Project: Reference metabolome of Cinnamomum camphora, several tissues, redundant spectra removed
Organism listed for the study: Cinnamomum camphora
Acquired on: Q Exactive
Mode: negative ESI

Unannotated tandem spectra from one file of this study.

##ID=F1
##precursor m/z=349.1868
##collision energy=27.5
#mz,Relative intensity
55.0176,20
58.0046,44
59.0125,955
60.0157,16
71.0126,669
72.9918,49
73.0282,53
83.0127,65
85.0283,142
87.0076,27
89.0232,506
95.0128,43
96.9590,29
99.0077,19
99.0800,17
101.0233,436
113.0233,262
119.0338,223
131.0336,20
141.0911,26
141.1276,18
143.0341,24
149.0443,21
161.0447,50
169.1228,203
179.0558,16
187.1332,73
349.1867,999

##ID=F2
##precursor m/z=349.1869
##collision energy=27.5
#mz,Relative intensity
55.0176,50
57.0333,54
58.0046,24
59.0125,660
71.0125,999
72.0158,25
72.9917,65
73.0282,188
83.0124,96
85.0283,356
87.0076,50
89.0232,425
95.0127,68
99.0075,74
101.0232,686
102.0264,20
113.0233,406
114.0265,16
119.0338,184
131.0341,18
143.0339,42
159.0289,64
161.0446,315
179.0553,32
187.1333,41
221.0656,18
301.1077,23
349.1868,202

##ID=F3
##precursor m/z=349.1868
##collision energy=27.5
#mz,Relative intensity
55.0176,26
57.0332,26
58.0047,48
59.0125,999
60.0159,12
61.9870,10
71.0126,825
72.0159,14
72.9918,57
73.0282,55
83.0125,44
85.0282,162
87.0074,37
89.0232,657
95.0127,61
99.0078,21
101.0232,485
102.0270,18
113.0234,291
119.0339,279
125.0232,12
131.0343,25
143.0341,49
149.0453,18
161.0447,110
179.0555,81
187.1329,59
349.1866,78

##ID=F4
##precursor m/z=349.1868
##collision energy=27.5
#mz,Relative intensity
55.0176,31
57.0332,34
58.0047,46
59.0125,999
71.0126,824
72.0162,10
72.9917,66
73.0282,70
83.0125,55
85.0282,205
87.0075,33
89.0232,667
90.0266,13
95.0126,55
99.0078,27
99.0440,11
101.0232,500
113.0233,321
119.0339,304
125.0229,12
131.0341,29
143.0339,54
149.0450,23
159.0289,25
161.0446,151
179.0555,105
187.1333,108
349.1863,147

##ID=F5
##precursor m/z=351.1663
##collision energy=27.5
#mz,Relative intensity
59.0125,999
71.0126,14

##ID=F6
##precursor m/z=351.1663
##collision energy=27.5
#mz,Relative intensity
59.0125,999
71.0126,14

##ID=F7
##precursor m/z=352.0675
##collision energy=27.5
#mz,Relative intensity
59.0125,45
60.9679,12
61.9871,999
71.0126,19
72.9919,14
85.0284,25
93.0334,17
101.0234,14
109.0284,27
110.1056,11
111.0077,15
113.0240,11
121.0286,19
125.0234,49
135.0441,20
139.0032,24
153.0185,15
169.0135,21
177.0194,14
191.0556,133
212.1145,13
238.8020,11

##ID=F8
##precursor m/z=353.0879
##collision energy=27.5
#mz,Relative intensity
59.0126,22
71.0126,15
85.0283,138
87.0075,30
93.0334,57
109.0285,11
111.0439,20
127.0391,34
135.0441,24
161.0236,23
173.0449,21
179.0341,12
191.0555,999
192.0590,52
353.0875,13

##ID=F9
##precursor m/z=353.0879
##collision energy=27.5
#mz,Relative intensity
59.0125,12
85.0283,69
87.0075,19
93.0333,36
111.0440,11
127.0391,22
161.0236,25
173.0447,24
179.0333,14
191.0555,999
192.0589,40
353.0867,22

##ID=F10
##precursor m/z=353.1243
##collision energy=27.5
#mz,Relative intensity
59.0124,14
71.0124,15
147.0443,15
148.0522,24
149.0599,999
150.0634,51
191.0551,14

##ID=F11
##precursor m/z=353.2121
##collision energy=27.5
#mz,Relative intensity
96.9589,45
163.1120,852
164.1154,63
177.0913,673
178.0948,44
191.0553,13
353.2119,999

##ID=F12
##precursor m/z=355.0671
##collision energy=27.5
#mz,Relative intensity
57.0333,103
59.0124,53
71.0124,23
72.9920,26
83.0128,21
85.0283,999
86.0318,23
119.0493,27
125.9833,16
129.0185,87
147.0287,125
163.0390,40
187.8927,19
191.0192,343
209.0295,447
210.0327,25

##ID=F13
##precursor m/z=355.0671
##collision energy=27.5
#mz,Relative intensity
55.0177,28
57.0332,186
59.0125,99
71.0125,80
72.9918,35
75.0074,28
83.0125,21
84.0204,26
85.0282,999
86.0317,16
87.0076,20
89.0232,19
103.0025,16
119.0494,71
129.0182,58
133.0134,14
147.0290,34
163.0393,24
191.0189,150
209.0297,162

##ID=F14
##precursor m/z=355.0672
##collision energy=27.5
#mz,Relative intensity
55.0175,24
57.0333,149
59.0125,74
71.0126,34
72.9918,18
75.0076,22
83.0126,17
84.0204,27
85.0283,999
86.0317,22
87.0075,18
101.0235,10
103.0025,16
111.0073,12
115.0025,13
119.0490,38
129.0182,85
147.0291,94
163.0386,29
173.0082,14
191.0191,234
209.0298,206
355.0672,11

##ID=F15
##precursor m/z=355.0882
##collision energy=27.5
#mz,Relative intensity
57.0333,68
59.0125,791
71.0125,854
71.1031,102
72.9918,725
73.0281,204
75.0075,131
83.0126,76
85.0283,386
87.0075,438
89.0232,546
95.0124,68
99.0077,131
100.9872,61
101.0232,482
103.0026,157
105.0180,144
113.0233,539
115.0025,184
117.0181,53
119.0338,138
129.0181,125
131.0340,92
161.0448,99
175.0241,720
179.0556,85
265.0553,208
355.0876,999

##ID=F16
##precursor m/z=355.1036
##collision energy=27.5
#mz,Relative intensity
59.0126,20
71.0125,36
73.0284,27
75.0074,46
81.0335,21
85.0282,29
89.0385,25
99.0441,13
117.0335,107
134.0363,999
135.0395,44
137.0229,12
143.0336,16
149.0598,76
161.0444,32
178.0268,17
179.0553,60
193.0500,984
194.0531,40
235.0608,11
355.1034,34

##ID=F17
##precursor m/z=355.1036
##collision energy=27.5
#mz,Relative intensity
59.0125,59
71.0126,68
71.0490,27
72.9919,66
73.0283,64
75.0075,312
81.0334,49
85.0283,41
87.0077,13
87.0442,12
89.0385,28
99.0076,20
99.0440,69
106.0650,134
117.0335,96
134.0364,999
135.0394,31
143.0341,83
149.0600,71
150.0550,61
161.0446,175
179.0553,638
180.0587,22
191.0199,11
193.0500,848
194.0528,33
209.0300,11
355.1037,89

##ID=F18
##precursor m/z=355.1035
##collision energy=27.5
#mz,Relative intensity
59.0125,76
71.0126,51
85.0282,47
89.0230,31
101.0230,21
113.0232,18
132.0206,114
134.0363,64
147.0437,10
149.0596,14
160.0157,557
161.0196,24
175.0392,999
176.0425,60
191.0707,22
193.0496,186
194.0535,14
206.0579,10
217.0504,55
221.0814,16
235.0609,34
295.0813,23
355.1037,59

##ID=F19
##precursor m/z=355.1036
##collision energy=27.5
#mz,Relative intensity
59.0125,163
71.0125,89
85.0283,126
89.0235,66
101.0232,52
113.0232,23
117.0332,20
125.0232,23
132.0206,145
134.0363,244
135.0401,21
137.0234,33
149.0603,65
151.0384,65
160.0157,678
161.0191,27
175.0393,999
176.0456,69
178.0263,35
191.0706,77
192.0423,24
193.0500,362
194.0532,24
217.0500,72
235.0606,173
265.0706,58
295.0817,131
355.1047,66

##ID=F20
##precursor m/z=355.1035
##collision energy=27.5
#mz,Relative intensity
59.0126,80
71.0126,58
85.0285,61
89.0232,41
101.0232,26
113.0234,18
132.0207,151
134.0363,117
147.0435,11
149.0602,37
151.0396,11
160.0158,665
161.0195,46
163.0388,13
175.0393,999
176.0430,60
191.0190,12
191.0352,15
191.0547,21
191.0709,26
192.0598,11
193.0495,174
207.0657,12
209.0309,12
217.0504,52
235.0610,30
295.0820,25
355.1032,56

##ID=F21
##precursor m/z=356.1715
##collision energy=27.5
#mz,Relative intensity
59.0125,137
61.9871,999
85.0283,95
121.0284,165
139.9353,58
342.0739,85

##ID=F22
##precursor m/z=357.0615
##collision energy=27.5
#mz,Relative intensity
121.0285,999
122.0318,39
165.0182,10
180.0574,17
181.0651,56
225.0553,66
313.0719,74
314.0748,12
357.0616,283

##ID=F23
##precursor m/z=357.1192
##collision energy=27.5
#mz,Relative intensity
59.0125,38
71.0126,18
89.0230,15
93.0333,11
95.0488,10
101.0234,15
123.0442,659
124.0475,26
135.0444,16
151.0393,27
153.0548,999
154.0579,34
162.0314,48
177.0549,80
180.0419,23
195.0508,14
195.0660,39
342.0755,11
357.1151,20

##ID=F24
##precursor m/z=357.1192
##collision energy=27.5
#mz,Relative intensity
58.0049,16
59.0125,288
71.0126,187
72.9919,20
85.0284,40
87.0075,10
89.0232,167
101.0233,106
108.0209,21
109.0288,11
113.0233,74
119.0339,75
123.0441,31
125.0231,11
134.0363,28
151.0391,18
153.0555,14
161.0236,19
162.0314,645
163.0368,44
177.0550,999
178.0583,65
179.0346,33
179.0553,12
180.0421,116
195.0657,241
357.1201,155

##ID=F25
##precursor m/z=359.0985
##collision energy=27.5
#mz,Relative intensity
59.0125,41
71.0126,26
85.0285,13
87.0079,13
101.0234,15
111.0078,15
113.0235,12
120.9952,28
123.0079,45
139.0029,14
141.0185,16
166.9978,105
181.0134,22
182.0213,802
183.0249,42
197.0449,999
197.0814,52
198.0484,54
344.1262,12
359.0974,136

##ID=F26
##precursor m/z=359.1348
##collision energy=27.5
#mz,Relative intensity
56.9596,30
59.0125,999
60.0854,26
71.0127,90
85.0286,45
101.0231,57
108.0204,32
113.0236,34
137.0599,597
138.0318,61
153.0545,23
161.0448,122
179.0689,33
182.0208,40
197.0450,116
197.0815,44

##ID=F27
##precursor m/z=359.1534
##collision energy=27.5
#mz,Relative intensity
56.9791,16
59.0125,37
60.9740,20
63.9611,49
71.0126,32
72.9918,32
73.0283,13
73.9819,45
74.9897,999
85.0284,18
87.0075,56
89.0233,16
101.0231,21
111.0077,63
113.0234,20
117.9718,11
118.9798,11
135.9827,36
136.9905,648
161.0447,11
193.1048,29
205.1047,10
223.1159,31
341.1431,11
359.1534,521

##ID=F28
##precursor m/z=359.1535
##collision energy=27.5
#mz,Relative intensity
56.9791,18
59.0125,36
60.9740,14
63.9611,62
69.9625,11
71.0125,32
72.9918,35
73.9820,30
74.9897,999
75.9930,13
85.0284,16
87.0076,59
89.0234,14
101.0231,23
111.0078,64
113.0233,13
117.9720,12
135.9824,28
136.9904,637
193.1048,29
223.1157,27
341.1422,10
359.1534,439

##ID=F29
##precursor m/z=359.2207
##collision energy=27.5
#mz,Relative intensity
59.0125,248
80.9044,11
88.9425,11
160.1519,13
277.2173,999
278.2206,97
301.0350,25
329.0300,53
359.2200,180

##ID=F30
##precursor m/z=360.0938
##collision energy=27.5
#mz,Relative intensity
59.0125,60
79.9560,12
80.9641,14
87.0076,26
89.0234,12
108.0206,83
138.0188,999
139.0220,27
196.9583,14
199.0969,16

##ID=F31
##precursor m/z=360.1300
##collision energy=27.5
#mz,Relative intensity
59.0125,999
69.8949,31
69.8990,54
71.0126,41
72.0668,19
79.9560,128
80.9638,102
85.0284,28
87.0076,176
94.0093,19
101.0238,25
111.0079,70
123.0319,24
138.0188,36
138.0550,669
139.0588,20
139.8826,19
145.0288,52
167.0579,22
168.9629,81
180.0648,31
196.9576,206
198.9990,24
214.9681,132
300.1092,270

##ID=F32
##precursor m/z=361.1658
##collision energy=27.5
#mz,Relative intensity
59.0125,14
121.0285,43
135.0442,164
149.0235,363
150.0270,13
164.0470,999
165.0503,45
166.0629,53
179.0706,679
180.0739,43
181.0865,40
361.1659,10

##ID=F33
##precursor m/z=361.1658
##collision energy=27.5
#mz,Relative intensity
59.0125,14
121.0285,43
135.0442,164
149.0235,363
150.0270,13
164.0470,999
165.0503,45
166.0629,53
179.0706,679
180.0739,43
181.0865,40
361.1659,10

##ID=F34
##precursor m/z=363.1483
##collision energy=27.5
#mz,Relative intensity
59.0125,19
71.0488,16
87.0075,303
98.0360,22
105.0367,31
113.0597,199
120.9955,31
123.0806,57
127.0754,33
137.0962,120
139.0578,27
141.0912,89
143.1068,44
149.0962,46
153.0912,50
161.0964,86
167.1070,25
175.1119,33
177.0738,93
179.1072,58
187.1123,107
193.1230,34
195.0845,67
205.1226,61
241.1445,96
275.1323,412
276.1362,35
363.1483,999

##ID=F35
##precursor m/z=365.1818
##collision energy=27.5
#mz,Relative intensity
57.0329,27
58.0044,19
59.0126,999
61.9871,17
63.0809,16
71.0126,436
72.9918,51
73.0283,25
83.0126,39
85.0283,216
87.0076,37
89.0233,446
95.0126,50
101.0233,260
113.0234,165
119.0340,204
131.0340,19
134.0567,18
136.0393,17
149.0441,21
161.0448,19
164.0139,21
185.1170,44
186.8842,18
191.0185,22
203.1289,32
270.2198,16
365.1816,551

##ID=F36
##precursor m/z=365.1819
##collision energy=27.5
#mz,Relative intensity
59.0126,999
60.0159,10

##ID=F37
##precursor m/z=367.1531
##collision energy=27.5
#mz,Relative intensity
57.0334,157
59.0125,999
71.0125,287
78.9135,124
85.0282,499
89.0232,200
89.9937,104
101.0237,155
111.0077,151
119.0492,205
125.0233,154
134.0367,158
137.0228,120
145.0285,163
161.0450,216
163.0394,328
163.8185,119
165.0187,427
173.0092,171
201.0917,549
221.0649,228
287.0557,172
332.6566,142

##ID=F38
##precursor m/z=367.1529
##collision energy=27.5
#mz,Relative intensity
59.0125,463
71.0125,236
85.0279,131
125.0235,548
137.0235,691
145.0293,118
146.0366,128
149.0596,116
151.0392,173
164.0102,579
165.0184,999
172.0523,259
173.0590,135
177.0189,228
187.0763,185
190.0262,257
200.0473,113
201.0916,474
205.0505,161
205.1215,102
229.0869,452
233.1545,244
277.1434,208
283.0988,126
294.0913,119
305.1760,118
323.1286,413
349.1667,302

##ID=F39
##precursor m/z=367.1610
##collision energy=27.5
#mz,Relative intensity
55.0176,45
57.0334,45
59.0125,339
71.0126,525
72.9919,32
73.0282,288
83.0125,111
85.0283,291
87.0076,36
89.0233,127
95.0129,43
97.0283,19
99.0076,110
101.0233,584
113.0233,218
125.0229,36
131.0336,42
134.0365,45
143.0340,30
159.0289,41
161.0447,207
191.0553,50
193.0503,56
233.0664,30
235.1184,999
236.1218,59
279.1081,19
367.1606,699

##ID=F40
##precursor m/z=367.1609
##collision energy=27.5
#mz,Relative intensity
55.0175,60
57.0332,34
59.0125,312
71.0125,507
73.0282,267
83.0126,91
85.0282,272
87.0075,39
89.0233,138
93.0334,28
99.0074,86
101.0232,467
113.0234,166
121.0286,20
131.0341,43
143.0341,25
149.0231,59
151.0389,25
159.0286,53
161.0449,164
173.0443,31
191.0555,75
205.0341,21
233.0648,26
235.1183,999
236.1216,42
307.1006,19
367.1606,766

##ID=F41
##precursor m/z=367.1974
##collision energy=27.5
#mz,Relative intensity
59.0126,999
71.0126,46
73.0283,12
85.0282,49
87.0076,15
89.0234,13
93.0332,27
99.0077,12
101.0234,43
111.0077,50
113.0237,16
129.0187,21
134.0363,17
145.0287,24
161.0449,25
163.0405,10
173.0087,17
173.0452,15
191.0558,37
307.1760,85

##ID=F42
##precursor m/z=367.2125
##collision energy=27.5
#mz,Relative intensity
59.0125,999
61.0268,12
71.0126,34
72.8826,15
77.8847,13
96.9591,39
101.0231,27
108.0198,12
307.1050,26

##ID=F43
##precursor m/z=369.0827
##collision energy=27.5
#mz,Relative intensity
55.0175,30
57.0333,162
59.0126,51
71.0126,136
72.9918,29
75.0074,26
83.0126,115
84.0206,34
85.0283,999
86.0315,27
93.0335,69
101.0234,86
109.0290,27
111.0077,355
119.0494,97
125.0235,42
129.0183,271
131.0340,69
137.0235,38
151.0396,39
163.0390,99
173.0448,67
175.0235,31
187.0240,27
191.0566,26
205.0348,280
207.0651,30
223.0457,812

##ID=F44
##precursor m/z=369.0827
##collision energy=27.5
#mz,Relative intensity
59.0125,26
60.9918,20
67.0176,56
71.0125,23
85.0282,152
87.0075,83
93.0334,305
105.0334,16
109.0283,26
111.0079,24
111.0442,54
123.0442,375
124.0473,15
127.0390,23
129.0184,29
133.0285,121
137.0233,15
149.0234,17
151.0391,24
155.0337,17
173.0446,300
177.0187,85
191.0554,999
192.0594,54
195.0293,156
223.0450,31
351.0724,22
369.0825,249

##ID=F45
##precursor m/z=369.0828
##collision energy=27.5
#mz,Relative intensity
55.0175,56
57.0333,155
59.0125,30
67.0177,48
71.0126,106
71.0869,37
73.0282,39
75.0075,33
83.0124,100
85.0283,999
87.0076,84
93.0334,301
101.0233,63
111.0077,226
111.0441,47
119.0492,111
123.0443,302
127.0389,31
129.0184,349
133.0285,103
163.0395,77
173.0450,234
177.0184,73
191.0555,755
195.0293,96
205.0347,159
223.0458,224
369.0820,149

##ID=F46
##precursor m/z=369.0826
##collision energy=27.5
#mz,Relative intensity
55.0175,29
57.0333,147
59.0125,40
71.0125,60
72.9916,22
73.0281,25
83.0125,93
84.0202,22
85.0282,999
86.0318,26
87.0076,28
93.0334,31
101.0233,56
111.0076,226
119.0492,80
123.0447,26
129.0183,336
130.0207,21
131.0337,53
133.0281,35
161.0450,32
163.0391,76
173.0443,25
191.0185,29
191.0549,80
205.0349,251
223.0454,505
369.0822,44

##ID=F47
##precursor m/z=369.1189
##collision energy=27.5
#mz,Relative intensity
59.0125,34
71.0126,37
73.0281,16
83.0127,11
85.0282,30
101.0231,34
113.0233,14
117.0335,224
119.0492,60
145.0286,999
146.0320,52
163.0392,92
174.0160,10
369.1189,382

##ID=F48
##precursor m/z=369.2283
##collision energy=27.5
#mz,Relative intensity
59.0125,999
195.0452,11
223.0399,11
239.0344,16
251.0347,14
267.0295,73
268.0329,10
282.0539,52
297.0768,140
298.0814,24
311.0938,21
325.1104,16
339.0872,10
354.1127,20

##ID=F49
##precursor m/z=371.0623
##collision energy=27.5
#mz,Relative intensity
57.0333,81
59.0126,63
71.0126,119
72.9922,22
75.0078,29
83.0126,28
85.0283,789
86.0316,17
87.0077,175
89.0234,32
93.0335,34
111.0076,18
129.0184,64
133.0131,65
135.0442,91
136.0156,21
147.0294,37
149.0604,21
151.0395,29
173.0090,17
173.0446,35
179.0708,25
191.0192,346
191.0555,159
209.0299,999
210.0338,33
235.0614,56
265.0710,21

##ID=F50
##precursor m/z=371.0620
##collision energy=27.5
#mz,Relative intensity
57.0333,76
59.0125,100
71.0125,124
72.9916,21
75.0073,26
83.0125,25
84.0203,26
85.0282,794
87.0076,128
89.0231,46
93.0333,23
101.0232,26
111.0074,30
129.0182,54
133.0133,62
134.0361,33
135.0441,77
136.0155,32
147.0289,51
149.0596,19
151.0391,30
173.0442,30
191.0191,313
191.0553,186
193.0493,24
209.0297,999
210.0335,30
235.0612,43

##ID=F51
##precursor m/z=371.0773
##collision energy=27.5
#mz,Relative intensity
59.0127,11
121.0285,999
122.0318,38
179.0343,101
371.0770,119
